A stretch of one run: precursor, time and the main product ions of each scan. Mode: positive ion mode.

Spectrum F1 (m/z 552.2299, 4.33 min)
VS (70-100%):
529.216
S (30-70%):
413.234; 493.189; 511.206; 530.220
M (10-30%):
395.222; 414.234; 431.250; 531.202
W (0-10%):
143.093; 201.169; 213.092; 226.114; 255.201; 319.163; 352.185; 355.256; 391.936; 406.696; 417.120; 432.250; 432.778; 449.258; 479.229; 494.662; 522.478; 531.243; 533.306

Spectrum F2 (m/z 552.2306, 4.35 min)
VS (70-100%):
529.214
S (30-70%):
413.237; 431.249
M (10-30%):
395.224; 414.246; 493.189; 511.204; 512.204; 530.218; 531.211
W (0-10%):
161.134; 309.177; 349.068; 396.233; 433.240; 449.260; 450.262; 494.187; 495.222

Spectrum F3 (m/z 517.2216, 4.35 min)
VS (70-100%):
142.942
S (30-70%):
517.222
M (10-30%):
460.545; 464.716; 514.406; 515.228
W (0-10%):
135.119; 144.937; 160.948; 162.118; 171.149; 196.025; 235.077; 249.191; 304.049; 310.145; 358.273; 359.168; 389.190; 392.971; 397.275; 454.194; 458.186; 467.148; 476.522; 489.346; 495.224; 515.048

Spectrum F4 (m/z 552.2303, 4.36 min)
VS (70-100%):
529.218
S (30-70%):
395.223; 413.237; 511.202; 530.217
M (10-30%):
414.238; 431.249; 493.191
W (0-10%):
396.229; 449.256; 494.201; 495.182; 512.209; 531.221; 552.236

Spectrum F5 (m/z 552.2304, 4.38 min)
VS (70-100%):
529.214
S (30-70%):
413.237; 511.203
M (10-30%):
395.223; 414.242; 431.247; 493.194; 512.208; 530.219; 531.220
W (0-10%):
154.937; 251.096; 303.133; 396.236; 449.251; 494.196; 552.229

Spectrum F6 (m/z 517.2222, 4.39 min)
VS (70-100%):
142.943
S (30-70%):
517.224
M (10-30%):
437.261
W (0-10%):
129.104; 140.072; 144.936; 159.121; 160.959; 200.154; 218.208; 277.041; 335.122; 343.070; 357.282; 360.890; 379.188; 462.562; 467.513

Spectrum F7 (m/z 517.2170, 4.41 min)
VS (70-100%):
142.943
M (10-30%):
517.224
W (0-10%):
118.066; 160.953; 194.087; 201.130; 232.230; 260.981; 279.218; 303.167; 395.194; 408.336; 439.020; 468.181; 514.226; 515.378

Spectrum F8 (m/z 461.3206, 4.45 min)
VS (70-100%):
461.325
M (10-30%):
145.076; 281.019; 282.145; 312.851; 330.048; 372.944; 402.008; 402.974; 417.719; 429.312; 446.116; 459.230
W (0-10%):
98.970; 99.987; 151.023; 159.087; 162.117; 174.034; 203.010; 305.073; 353.653; 369.198; 384.904; 393.086; 409.112; 417.223; 449.312

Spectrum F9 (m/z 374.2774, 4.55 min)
VS (70-100%):
355.264
M (10-30%):
239.181; 356.267; 374.278
W (0-10%):
145.104; 159.120; 199.151; 213.165; 227.181; 245.156; 254.205; 273.187; 337.254

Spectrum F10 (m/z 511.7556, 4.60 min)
VS (70-100%):
500.246
S (30-70%):
481.090; 500.750
M (10-30%):
279.043; 501.250
W (0-10%):
95.090; 107.090; 149.136; 161.012; 182.997; 185.018; 189.016; 199.157; 201.014; 203.020; 203.178; 213.003; 256.984; 280.059; 289.074; 293.015; 335.023; 425.098; 483.110; 491.234; 500.199; 503.248; 511.759

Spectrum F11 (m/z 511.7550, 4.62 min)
VS (70-100%):
500.248
S (30-70%):
500.750
M (10-30%):
261.029; 279.040; 425.096; 481.080; 491.236; 501.247
W (0-10%):
105.078; 129.055; 159.118; 191.184; 201.162; 214.075; 233.009; 291.031; 293.021; 335.030; 426.110; 482.088; 501.748; 502.258; 511.762

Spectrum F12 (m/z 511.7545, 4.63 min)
VS (70-100%):
500.249
S (30-70%):
481.088; 500.755; 501.255; 501.751
M (10-30%):
123.123; 170.999; 173.142; 201.165; 261.026; 271.063; 279.035; 353.032; 491.280
W (0-10%):
85.030; 115.056; 117.001; 117.057; 143.050; 143.090; 161.122; 164.124; 203.024; 205.205; 219.013; 395.049; 425.081; 483.101

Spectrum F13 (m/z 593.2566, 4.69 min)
VS (70-100%):
180.106; 303.172
M (10-30%):
124.081; 181.106; 304.177; 343.168; 344.173; 468.251; 573.267
W (0-10%):
134.112; 222.099; 229.946; 232.974; 248.026; 264.924; 343.065; 413.228; 414.003; 414.234; 467.244; 469.239; 470.251; 521.529; 526.849; 531.208; 535.353; 555.267; 555.531

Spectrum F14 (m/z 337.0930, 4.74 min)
VS (70-100%):
131.090; 148.994; 306.144
S (30-70%):
113.989; 117.002; 139.045; 161.036; 172.102; 177.130; 185.069; 186.986; 228.138; 232.065; 232.895; 243.132; 254.992; 258.251; 272.954; 289.358; 303.131; 305.011; 313.062; 313.207; 314.208; 314.898; 331.207; 335.191; 335.247

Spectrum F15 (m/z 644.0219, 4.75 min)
VS (70-100%):
644.015
M (10-30%):
145.105; 287.335; 313.931; 339.057; 606.575; 618.020
W (0-10%):
118.995; 120.083; 268.074; 322.033; 336.652; 347.959; 361.654; 367.024; 368.130; 382.992; 423.287; 428.826; 472.892; 509.503; 564.250; 566.117; 576.917; 581.008; 623.722; 634.832; 642.260

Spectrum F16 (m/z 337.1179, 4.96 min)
VS (70-100%):
280.688; 294.249; 330.763; 331.219
S (30-70%):
125.024; 197.134; 211.105; 227.281; 234.197; 239.072; 262.977; 275.107; 277.028; 284.850; 294.950; 297.097; 307.895; 311.128; 312.156; 313.154; 316.109; 316.828; 324.884; 334.003

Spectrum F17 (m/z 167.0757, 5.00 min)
VS (70-100%):
84.966
M (10-30%):
102.979; 121.031; 124.089; 125.991; 143.996; 149.061; 156.068; 167.074
W (0-10%):
83.934; 85.013; 95.041; 95.054; 107.059; 120.982; 121.013; 137.103; 143.970; 149.019; 153.008; 162.015

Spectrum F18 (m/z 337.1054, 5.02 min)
VS (70-100%):
337.104
M (10-30%):
149.064; 312.157; 335.270
W (0-10%):
135.082; 142.079; 152.071; 153.957; 180.977; 194.901; 232.924; 258.924; 317.022; 318.029; 331.212; 332.219

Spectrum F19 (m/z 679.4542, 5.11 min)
VS (70-100%):
679.458
M (10-30%):
244.175; 413.039; 549.532; 611.009; 646.742; 664.339
W (0-10%):
172.946; 238.959; 333.010; 366.129; 383.197; 406.981; 415.499; 464.053; 473.318; 493.008; 494.028; 501.047; 513.745; 525.881; 528.572; 537.256; 620.525; 630.329; 639.497; 671.868; 676.089

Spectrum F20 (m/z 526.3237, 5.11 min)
VS (70-100%):
341.307
M (10-30%):
106.054; 155.016; 342.309; 421.272; 508.301; 524.283
W (0-10%):
173.022; 184.062; 186.018; 222.047; 292.867; 331.960; 336.405; 339.288; 341.230; 341.268; 354.291; 370.999; 371.190; 422.061; 425.347; 471.980; 498.543; 506.371; 508.258; 510.322; 524.366

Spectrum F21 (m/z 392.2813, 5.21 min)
VS (70-100%):
392.283
M (10-30%):
85.033
W (0-10%):
81.038; 83.056; 89.069; 133.102; 136.003; 137.128; 143.012; 155.115; 159.123; 170.091; 175.107; 187.155; 202.054; 233.961; 234.141; 240.843; 248.909; 252.986; 284.137; 331.004; 333.141; 347.972; 352.407; 360.011; 368.993; 372.281

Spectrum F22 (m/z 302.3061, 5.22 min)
VS (70-100%):
302.310
M (10-30%):
88.043
W (0-10%):
81.074; 91.059; 98.922; 118.926; 154.943; 160.995; 196.086; 220.938; 245.105; 249.263; 250.132; 253.304; 254.158; 258.289; 270.003; 273.139; 284.282; 287.109; 300.286; 300.672

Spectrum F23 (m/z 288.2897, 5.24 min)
VS (70-100%):
270.282
S (30-70%):
271.283
M (10-30%):
81.076; 84.964; 90.980; 109.107; 125.990; 176.943; 202.998; 227.068; 252.276; 281.124; 286.001
W (0-10%):
95.089; 126.150; 136.018; 138.133; 187.124; 189.015; 189.166; 216.104; 221.961; 224.899; 240.283; 242.031; 267.877; 286.280

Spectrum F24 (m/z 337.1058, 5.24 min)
VS (70-100%):
337.104
W (0-10%):
161.953; 164.049; 170.130; 189.012; 192.057; 239.053; 248.922; 249.756; 252.924; 258.963; 265.142; 266.138; 274.070; 276.886; 293.137; 299.956; 319.168; 333.139; 334.223

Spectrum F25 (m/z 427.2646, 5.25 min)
VS (70-100%):
285.243
M (10-30%):
254.253; 286.246; 408.249
W (0-10%):
75.051; 85.106; 109.107; 115.081; 116.007; 127.151; 172.953; 173.018; 189.020; 201.089; 209.148; 234.944; 235.170; 237.108; 265.042; 293.065; 332.703; 381.111; 406.707; 406.949; 409.248; 409.284; 424.862; 425.249

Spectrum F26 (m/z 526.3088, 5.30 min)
VS (70-100%):
341.305
M (10-30%):
88.044; 104.108; 106.055; 155.018; 173.022; 268.267; 342.284; 342.306; 354.297; 421.272; 508.307; 526.312
W (0-10%):
83.092; 97.108; 159.092; 186.016; 186.881; 229.098; 260.053; 267.267; 339.282; 347.818; 438.219; 468.870; 484.461; 523.313; 524.721

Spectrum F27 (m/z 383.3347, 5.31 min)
VS (70-100%):
383.331
M (10-30%):
99.995; 163.152; 187.154; 205.166; 273.219; 303.103; 365.317; 381.243
W (0-10%):
83.052; 131.090; 133.104; 140.118; 161.123; 197.036; 199.151; 203.180; 226.174; 256.109; 261.213; 269.229; 273.259; 336.983; 342.071; 356.387; 372.107; 372.792; 381.115

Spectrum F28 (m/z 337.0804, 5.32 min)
VS (70-100%):
314.723
S (30-70%):
95.093; 172.960; 197.130; 219.141; 220.928; 224.938; 234.954; 242.885; 244.084; 250.851; 266.025; 280.261; 285.978; 289.188; 290.772; 294.962; 297.012; 299.097; 315.699; 315.811; 315.837; 324.908; 330.857; 331.218; 331.966; 335.225

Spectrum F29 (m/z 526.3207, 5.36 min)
VS (70-100%):
341.308
M (10-30%):
88.043; 106.055; 155.012; 508.294; 526.322
W (0-10%):
88.011; 98.988; 99.991; 119.090; 123.122; 142.947; 163.027; 172.943; 173.035; 184.078; 232.931; 339.287; 342.300; 350.859; 354.295; 421.236; 421.270; 434.027; 473.125; 505.592; 508.346; 521.776

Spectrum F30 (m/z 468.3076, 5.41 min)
VS (70-100%):
184.077; 468.314
M (10-30%):
104.111; 125.005; 185.083; 291.171; 326.014; 408.920; 435.512; 448.386
W (0-10%):
124.080; 186.083; 217.993; 236.983; 255.040; 285.243; 294.318; 334.991; 342.826; 351.936; 374.996; 394.816; 402.875; 432.866; 442.485; 448.318; 450.300; 465.240

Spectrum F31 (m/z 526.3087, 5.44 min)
VS (70-100%):
341.302
M (10-30%):
88.043; 173.024; 342.312; 354.301; 421.273; 508.296
W (0-10%):
91.978; 98.988; 106.053; 142.031; 155.011; 184.096; 230.991; 237.951; 293.078; 338.391; 339.290; 358.980; 411.379; 425.343; 441.198; 466.243; 478.229; 480.987; 508.083; 508.241; 524.352

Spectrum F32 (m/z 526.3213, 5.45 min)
VS (70-100%):
341.308
S (30-70%):
88.045; 342.308
M (10-30%):
106.054; 339.286; 354.300; 421.272; 508.297
W (0-10%):
111.024; 111.121; 221.961; 252.127; 253.073; 289.161; 328.128; 333.804; 343.311; 372.843; 392.884; 416.856; 441.330; 463.069; 466.213; 474.122; 482.960; 484.293; 518.657; 524.375

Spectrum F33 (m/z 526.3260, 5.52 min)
VS (70-100%):
341.306
S (30-70%):
421.274
M (10-30%):
88.044; 106.052; 342.310; 354.300; 372.954; 422.279; 508.304
W (0-10%):
85.106; 95.081; 113.121; 142.033; 155.010; 173.027; 174.997; 260.068; 263.931; 267.267; 287.061; 307.046; 320.047; 339.292; 455.335; 478.214; 498.515; 517.158; 524.280

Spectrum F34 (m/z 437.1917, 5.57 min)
VS (70-100%):
299.260
M (10-30%):
268.263; 300.258; 422.266
W (0-10%):
110.028; 123.008; 135.125; 219.948; 269.224; 299.189; 299.219; 338.935; 345.240; 369.203; 379.221; 394.009; 437.186

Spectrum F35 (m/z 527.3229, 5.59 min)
VS (70-100%):
341.303
M (10-30%):
88.046; 106.054; 155.015; 421.273
W (0-10%):
173.029; 242.044; 272.018; 285.289; 342.315; 343.310; 354.298; 422.272; 457.043; 508.302

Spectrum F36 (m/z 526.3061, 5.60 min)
VS (70-100%):
341.306
S (30-70%):
106.055; 342.309
M (10-30%):
88.044; 173.026; 260.052; 421.274; 435.189; 508.304; 526.301
W (0-10%):
99.995; 136.921; 145.051; 197.083; 242.044; 288.070; 341.156; 343.312; 354.297; 355.312; 421.402; 422.289; 485.060; 486.484; 487.546; 518.800

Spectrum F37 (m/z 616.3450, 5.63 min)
VS (70-100%):
532.302; 616.353
S (30-70%):
245.937; 246.923; 247.929; 248.921; 268.987; 269.935; 289.943; 290.930; 313.270; 351.954; 393.970; 413.984; 455.991; 475.993; 540.010
M (10-30%):
122.064; 204.979; 227.931; 243.943; 252.936; 265.947; 411.983; 547.912; 558.004; 562.328; 598.320

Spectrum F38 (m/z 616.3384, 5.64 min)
VS (70-100%):
188.094; 245.941; 313.278; 532.302
S (30-70%):
246.926; 287.949; 309.955; 477.988; 540.008; 558.014; 598.339
M (10-30%):
125.995; 149.948; 225.997; 232.924; 247.931; 267.946; 269.932; 289.940; 290.931; 311.943; 334.949; 393.974; 413.976; 514.288; 533.311; 580.316; 599.339

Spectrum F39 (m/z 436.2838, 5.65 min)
VS (70-100%):
436.287
M (10-30%):
253.087; 264.273; 268.212; 282.280; 299.255; 387.155; 392.853; 416.234; 418.275; 421.342
W (0-10%):
81.076; 135.087; 140.915; 160.005; 223.208; 239.948; 265.272; 349.853; 357.226; 359.240; 375.155; 399.429; 406.865; 416.042; 416.435; 426.205; 429.862

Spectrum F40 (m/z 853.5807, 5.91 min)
VS (70-100%):
853.589
M (10-30%):
808.989
W (0-10%):
184.076; 199.071; 216.124; 257.130; 271.885; 313.237; 315.105; 387.315; 391.170; 396.067; 440.274; 440.968; 449.284; 477.069; 527.101; 552.295; 561.180; 583.753; 607.687; 671.320; 677.828; 708.503; 747.156; 757.180; 760.742; 851.418

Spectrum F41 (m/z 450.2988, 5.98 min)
VS (70-100%):
450.303
S (30-70%):
278.285; 313.278
M (10-30%):
155.011; 279.290; 296.297; 393.247
W (0-10%):
83.092; 84.092; 97.070; 98.989; 117.068; 122.108; 173.024; 186.929; 193.124; 198.062; 225.078; 231.111; 234.058; 268.960; 280.282; 282.284; 309.961; 413.222; 432.280; 433.308; 436.285

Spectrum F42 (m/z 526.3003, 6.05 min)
VS (70-100%):
341.307
M (10-30%):
106.054; 339.296; 342.309; 421.275; 508.305; 526.307
W (0-10%):
88.041; 98.988; 141.018; 184.076; 196.015; 228.978; 245.029; 267.269; 285.279; 330.001; 354.264; 354.303; 422.263; 436.042; 463.196; 509.311

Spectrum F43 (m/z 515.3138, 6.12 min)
VS (70-100%):
459.247; 515.319
S (30-70%):
104.112
M (10-30%):
86.101; 146.985; 184.075; 313.280
W (0-10%):
162.948; 198.970; 216.980; 217.071; 259.078; 270.936; 327.286; 334.975; 341.307; 415.225; 460.254; 478.327; 485.776; 491.290; 512.399

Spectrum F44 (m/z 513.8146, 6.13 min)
VS (70-100%):
104.111; 459.246
S (30-70%):
240.104; 513.809
M (10-30%):
86.101; 146.954; 146.983; 162.944; 163.017; 177.010; 184.076; 198.968; 221.083; 272.941; 278.938; 313.280; 331.217; 339.298; 361.256; 388.062; 415.290; 439.719; 454.223; 478.259; 478.328; 479.336; 485.781; 486.267

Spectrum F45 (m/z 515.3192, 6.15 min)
VS (70-100%):
515.315
S (30-70%):
104.112
M (10-30%):
86.101; 459.249
W (0-10%):
86.064; 146.983; 177.003; 184.078; 189.125; 194.060; 247.030; 258.026; 310.193; 313.273; 327.294; 331.214; 334.411; 341.306; 356.870; 382.712; 453.197; 460.245; 463.518; 472.049; 478.262; 479.332; 513.300; 513.800

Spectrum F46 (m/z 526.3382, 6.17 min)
VS (70-100%):
341.304
M (10-30%):
106.056; 267.272; 342.313; 354.300; 421.276; 508.306
W (0-10%):
85.106; 88.046; 98.990; 123.122; 124.998; 173.016; 184.075; 186.020; 186.089; 186.177; 260.058; 315.893; 324.901; 343.303; 422.283; 460.682; 477.780; 509.296; 520.769; 524.286; 524.380

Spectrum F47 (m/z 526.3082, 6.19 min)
VS (70-100%):
341.306
M (10-30%):
88.044; 106.055; 155.014; 173.024; 184.073; 342.309; 421.275; 508.301
W (0-10%):
81.076; 98.986; 109.107; 185.075; 188.167; 214.913; 237.040; 267.272; 311.355; 339.297; 343.308; 387.071; 422.271; 436.755; 472.706; 497.437; 500.426; 509.437; 524.283

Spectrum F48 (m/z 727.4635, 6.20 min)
VS (70-100%):
727.459
W (0-10%):
115.061; 137.003; 138.029; 171.056; 182.980; 184.078; 200.103; 201.014; 213.925; 277.130; 294.119; 336.089; 341.036; 347.091; 368.080; 415.228; 463.799; 470.822; 476.145; 479.129; 506.271; 579.537; 582.978; 595.017; 680.177; 700.631; 714.660

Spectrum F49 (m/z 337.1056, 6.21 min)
VS (70-100%):
337.109
M (10-30%):
296.065; 304.150
W (0-10%):
76.976; 88.047; 118.924; 150.000; 150.980; 159.009; 161.015; 196.856; 210.900; 210.964; 238.935; 243.075; 269.090; 271.887; 279.071; 290.222; 314.202; 315.181; 318.388; 327.086; 331.196; 334.870

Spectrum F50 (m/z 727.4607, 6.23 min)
VS (70-100%):
727.458
W (0-10%):
93.078; 105.117; 123.084; 147.079; 167.949; 170.090; 172.961; 210.903; 210.966; 243.982; 313.279; 334.834; 358.061; 515.815; 556.752; 571.070; 573.272; 588.169; 589.548; 607.014; 641.377; 648.582; 675.095; 682.020; 691.049; 697.249; 723.479

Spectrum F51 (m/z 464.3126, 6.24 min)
VS (70-100%):
464.309
S (30-70%):
292.303
M (10-30%):
293.309; 310.292; 327.287; 445.302
W (0-10%):
84.089; 134.948; 147.127; 173.025; 205.113; 210.135; 218.939; 242.963; 264.883; 269.310; 296.239; 319.238; 349.692; 355.267; 378.698; 412.200; 418.839; 439.752; 445.237; 446.323; 448.315; 462.301

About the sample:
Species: Homo sapiens
Instrument: impact
Run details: material: feces; method: C18 reverse phase, ESI positive, Maxis Impact HD; extract: ethanol-water (9:1); clinical group: healthy; time: day 18
Data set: Malawi Legume Study
